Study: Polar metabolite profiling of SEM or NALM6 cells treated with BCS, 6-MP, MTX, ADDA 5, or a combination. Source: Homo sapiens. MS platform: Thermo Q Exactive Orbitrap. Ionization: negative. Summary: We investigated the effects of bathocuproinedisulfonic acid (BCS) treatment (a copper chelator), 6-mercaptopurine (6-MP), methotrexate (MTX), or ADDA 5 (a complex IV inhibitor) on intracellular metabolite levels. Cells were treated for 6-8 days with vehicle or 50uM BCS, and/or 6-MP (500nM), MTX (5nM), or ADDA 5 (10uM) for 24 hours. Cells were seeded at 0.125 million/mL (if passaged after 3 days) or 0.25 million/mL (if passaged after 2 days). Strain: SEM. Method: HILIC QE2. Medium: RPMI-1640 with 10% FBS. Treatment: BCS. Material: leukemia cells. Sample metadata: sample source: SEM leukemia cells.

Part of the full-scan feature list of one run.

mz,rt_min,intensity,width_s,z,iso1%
155.019,13.63,1.8e5,70,-,-
337.042,13.66,1.0e6,27,-,-
215.998,13.71,1.6e5,20,-,-
394.064,13.76,2.9e5,17,1,18
319.031,13.91,3.7e5,18,1,11
345.058,13.97,5.5e5,14,1,14
373.042,13.97,3.7e5,14,1,16
313.004,13.97,1.8e5,78,-,-
440.011,13.99,1.6e5,13,1,22
110.026,13.99,5.8e5,18,-,-
216.052,13.99,3.2e5,14,-,-
418.030,13.99,2.6e5,12,1,16
364.027,13.99,2.1e5,15,1,15
663.117,13.99,1.3e5,9,1,25
240.052,14.02,1.3e6,12,1,13
342.045,14.02,8.9e5,14,1,11
128.037,14.02,6.6e5,120,-,-
159.529,14.02,2.0e5,12,-,-
284.042,14.02,1.8e5,12,1,17
172.063,14.02,1.4e5,12,-,-
335.063,14.04,6.4e5,17,1,15
435.079,14.04,1.7e5,31,1,20
273.062,14.07,4.5e5,16,1,12
229.977,14.07,1.9e5,130,-,-
213.041,14.07,1.3e5,18,-,-
217.036,14.09,2.0e5,21,-,-
165.021,14.12,1.9e5,396,-,-
275.041,14.14,2.3e5,19,-,-
185.988,14.14,1.8e5,129,-,-
153.114,14.22,1.4e5,22,-,-
336.058,14.48,1.3e5,14,-,-
347.026,14.53,1.0e6,18,1,16
235.079,14.71,1.5e5,28,-,-
131.084,14.73,1.5e6,24,1,5
369.199,14.73,2.0e5,16,1,14
195.087,14.76,4.3e5,27,1,8
138.095,14.76,4.3e5,23,-,-
188.021,14.76,1.6e5,92,-,-
156.079,14.76,1.5e5,23,-,-
379.207,14.76,1.2e5,14,-,-
